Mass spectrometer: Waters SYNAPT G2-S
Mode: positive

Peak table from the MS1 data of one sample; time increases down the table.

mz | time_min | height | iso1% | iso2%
540.354 | 9.08 | 1.7e3 | 48 | -
488.197 | 9.08 | 9.6e2 | - | -
487.498 | 9.09 | 8.9e2 | - | -
284.326 | 9.11 | 1.6e3 | - | -
415.146 | 9.11 | 1.1e3 | - | -
835.220 | 9.16 | 1.2e3 | - | -
373.136 | 9.17 | 1.2e3 | - | -
365.099 | 9.17 | 1.1e3 | - | -
199.105 | 9.17 | 9.2e2 | - | -
187.141 | 9.18 | 3.3e3 | - | -
493.318 | 9.22 | 1.1e3 | - | -
556.248 | 9.22 | 9.1e2 | 32 | -
349.125 | 9.22 | 2.1e3 | 19 | -
760.207 | 9.22 | 1.8e3 | - | -
487.499 | 9.26 | 1.1e3 | - | -
835.228 | 9.26 | 9.2e2 | 56 | -
980.262 | 9.26 | 1.2e3 | - | -
344.146 | 9.26 | 8.7e2 | - | -
982.260 | 9.27 | 1.1e3 | - | -
414.180 | 9.28 | 2.5e3 | 29 | -
485.216 | 9.28 | 1.4e3 | - | -
512.216 | 9.28 | 9.0e2 | - | -
343.145 | 9.29 | 3.7e3 | - | -
758.208 | 9.30 | 2.7e3 | - | -
834.224 | 9.34 | 1.5e3 | 61 | -
908.242 | 9.46 | 1.2e3 | - | -
488.196 | 9.46 | 9.0e2 | - | -
751.218 | 9.47 | 1.1e3 | - | -
395.186 | 9.47 | 8.6e2 | - | -
515.530 | 9.47 | 1.2e3 | - | -
981.261 | 9.48 | 1.1e3 | - | -
362.363 | 9.48 | 1.0e3 | - | -
487.498 | 9.49 | 1.0e3 | - | -
214.250 | 9.49 | 8.7e2 | - | -
980.262 | 9.51 | 8.6e2 | - | -
686.194 | 9.51 | 8.9e2 | - | -
576.262 | 9.53 | 8.7e2 | - | -
576.264 | 9.56 | 8.8e2 | - | -
932.168 | 9.59 | 8.7e2 | - | -
359.118 | 9.62 | 1.4e3 | 24 | -
647.301 | 9.64 | 1.4e3 | - | -
447.609 | 9.65 | 6.6e3 | - | -
466.582 | 9.65 | 2.1e3 | 40 | -
430.154 | 9.65 | 1.7e3 | 24 | -
515.529 | 9.65 | 1.5e3 | - | -
663.274 | 9.65 | 9.2e2 | - | -
894.211 | 9.65 | 1.5e5 | 31 | 11
916.192 | 9.65 | 7.5e3 | 31 | 15
938.172 | 9.65 | 1.8e3 | - | -
466.224 | 9.65 | 1.3e3 | 36 | -
900.218 | 9.65 | 1.3e3 | - | -
501.189 | 9.65 | 1.2e3 | 36 | -
479.208 | 9.65 | 1.0e3 | - | -
550.240 | 9.65 | 9.3e2 | - | -
768.108 | 9.68 | 4.5e3 | 28 | -
428.029 | 9.68 | 3.5e3 | - | -
387.225 | 9.68 | 2.0e3 | 23 | -
932.160 | 9.68 | 1.1e3 | 44 | -
448.609 | 9.68 | 1.0e3 | - | -
384.558 | 9.68 | 5.1e3 | 23 | -
507.993 | 9.68 | 1.2e3 | - | -
127.110 | 9.68 | 1.1e3 | - | -
489.173 | 9.68 | 1.0e3 | - | -
572.225 | 9.68 | 1.0e3 | 30 | -
261.122 | 9.68 | 9.8e2 | - | -
718.337 | 9.68 | 8.9e2 | - | -
448.111 | 9.69 | 2.8e3 | 30 | -
285.158 | 9.69 | 9.0e2 | - | -
395.188 | 9.70 | 1.3e3 | 28 | -
685.192 | 9.70 | 1.1e3 | - | -
980.258 | 9.72 | 8.9e2 | - | -
258.106 | 9.77 | 9.4e2 | - | -
761.205 | 9.77 | 8.6e2 | - | -
751.219 | 9.77 | 1.1e3 | 48 | -
981.259 | 9.80 | 9.6e2 | - | -
446.128 | 9.81 | 1.1e3 | - | -
365.099 | 9.82 | 8.6e2 | - | -
684.191 | 9.83 | 1.6e3 | - | -
432.171 | 9.83 | 9.5e2 | - | -
186.055 | 9.83 | 8.6e2 | - | -
528.355 | 9.88 | 1.3e3 | - | -
111.090 | 9.90 | 1.3e3 | - | -
625.319 | 9.91 | 1.0e3 | - | -
532.234 | 9.91 | 1.1e3 | - | -
241.126 | 9.97 | 2.4e3 | - | -
833.225 | 9.97 | 1.5e3 | - | -
501.189 | 10.00 | 1.1e3 | - | -
507.994 | 10.00 | 1.0e3 | - | -
894.211 | 10.02 | 1.2e5 | 30 | 11
916.193 | 10.02 | 4.5e3 | 40 | 10
768.108 | 10.02 | 3.5e3 | 25 | 14
384.558 | 10.02 | 3.5e3 | 33 | -
387.225 | 10.02 | 1.7e3 | - | -
430.154 | 10.02 | 1.3e3 | 26 | -
932.159 | 10.02 | 1.1e3 | 34 | -
447.609 | 10.02 | 4.9e3 | 39 | -
428.029 | 10.02 | 3.0e3 | - | -
466.581 | 10.02 | 1.5e3 | 43 | -
938.177 | 10.02 | 1.4e3 | 21 | -
446.129 | 10.02 | 1.1e3 | - | -
572.225 | 10.02 | 1.0e3 | 31 | -
111.090 | 10.04 | 1.1e3 | - | -
466.224 | 10.04 | 9.8e2 | 31 | -
647.300 | 10.04 | 9.3e2 | 43 | -
513.344 | 10.05 | 1.8e3 | 50 | -
514.341 | 10.14 | 1.3e3 | - | -
559.233 | 10.15 | 9.0e2 | 39 | -
896.215 | 10.17 | 9.7e2 | - | -
980.259 | 10.17 | 9.4e2 | - | -
906.248 | 10.19 | 1.1e3 | - | -
751.219 | 10.19 | 1.1e3 | - | -
111.090 | 10.21 | 2.0e3 | - | -
145.095 | 10.21 | 1.1e3 | - | -
162.074 | 10.25 | 1.8e3 | - | -
102.054 | 10.26 | 1.5e3 | - | -
907.242 | 10.27 | 1.1e3 | - | -
760.206 | 10.29 | 1.4e3 | - | -
832.226 | 10.30 | 2.1e3 | - | -
432.172 | 10.30 | 9.7e2 | - | -
362.363 | 10.31 | 8.7e2 | - | -
834.228 | 10.38 | 1.4e3 | - | -
111.090 | 10.41 | 9.5e2 | - | -
751.224 | 10.42 | 9.2e2 | - | -
834.224 | 10.43 | 1.4e3 | - | -
759.208 | 10.44 | 1.5e3 | - | -
461.197 | 10.46 | 1.2e3 | - | -
307.124 | 10.47 | 9.4e2 | - | -
907.248 | 10.47 | 1.0e3 | - | -
696.355 | 10.48 | 9.6e2 | - | -
240.229 | 10.48 | 8.9e2 | - | -
241.125 | 10.49 | 1.0e3 | - | -
324.142 | 10.53 | 8.8e2 | - | -
532.233 | 10.56 | 1.1e3 | - | -
685.191 | 10.63 | 1.1e3 | - | -
444.171 | 10.63 | 9.2e2 | - | -
214.249 | 10.63 | 9.3e2 | - | -
907.252 | 10.63 | 8.9e2 | - | -
760.212 | 10.65 | 9.8e2 | - | -
907.242 | 10.65 | 9.3e2 | 91 | -
684.189 | 10.66 | 1.2e3 | - | -
610.173 | 10.66 | 8.8e2 | - | -
346.126 | 10.67 | 1.3e3 | - | -
760.206 | 10.67 | 1.5e3 | - | -
833.226 | 10.68 | 1.6e3 | - | -
226.104 | 10.68 | 1.3e3 | - | -
199.105 | 10.69 | 1.1e3 | - | -
686.189 | 10.69 | 9.0e2 | - | -
373.136 | 10.70 | 1.6e3 | - | -
417.160 | 10.71 | 1.1e3 | 25 | -
415.146 | 10.71 | 2.1e3 | - | -
832.225 | 10.73 | 1.9e3 | - | -
466.223 | 10.73 | 8.9e2 | - | -
506.209 | 10.77 | 9.3e2 | - | -
906.246 | 10.78 | 1.1e3 | - | -
759.208 | 10.80 | 1.7e3 | - | -
908.244 | 10.88 | 9.6e2 | - | -
684.191 | 10.89 | 1.6e3 | - | -
751.219 | 10.92 | 9.8e2 | 41 | -
907.241 | 10.93 | 9.5e2 | - | -
324.147 | 10.95 | 9.3e2 | - | -
603.268 | 10.97 | 8.7e2 | 48 | -
414.162 | 10.97 | 1.3e3 | - | -
686.191 | 10.97 | 8.6e2 | - | -
559.233 | 10.98 | 9.2e2 | - | -
214.250 | 10.99 | 1.0e3 | - | -
232.137 | 11.05 | 9.0e2 | - | -
760.207 | 11.05 | 1.3e3 | - | -
685.193 | 11.06 | 1.2e3 | - | -
390.162 | 11.13 | 8.7e2 | - | -
479.208 | 11.14 | 1.5e3 | 35 | -
684.191 | 11.14 | 1.4e3 | - | -
461.197 | 11.14 | 1.2e3 | - | -
346.126 | 11.15 | 1.4e3 | - | -
466.223 | 11.15 | 8.7e2 | - | -
432.171 | 11.17 | 9.7e2 | - | -
488.197 | 11.18 | 1.4e3 | - | -
414.162 | 11.18 | 1.3e3 | - | -
751.219 | 11.26 | 1.0e3 | - | -
329.102 | 11.26 | 9.1e2 | - | -
408.172 | 11.27 | 2.3e3 | - | -
532.233 | 11.27 | 1.4e3 | - | -
459.467 | 11.28 | 1.1e3 | - | -
550.243 | 11.30 | 9.3e2 | - | -
758.208 | 11.31 | 2.1e3 | - | -
214.249 | 11.31 | 9.1e2 | - | -
603.270 | 11.32 | 9.2e2 | 33 | -
486.179 | 11.32 | 8.6e2 | - | -
751.220 | 11.33 | 1.2e3 | - | -
435.171 | 11.36 | 9.7e2 | - | -
430.153 | 11.36 | 9.4e2 | 31 | -
577.243 | 11.36 | 9.1e2 | - | -
459.468 | 11.38 | 1.1e3 | - | -
446.128 | 11.40 | 9.1e2 | - | -
149.024 | 11.43 | 1.4e3 | - | -
833.226 | 11.43 | 1.2e3 | - | -
617.041 | 11.47 | 1.0e3 | - | -
324.144 | 11.47 | 9.3e2 | - | -
466.224 | 11.48 | 1.4e3 | - | -
760.208 | 11.48 | 1.2e3 | 52 | -
59.060 | 11.48 | 8.6e2 | - | -
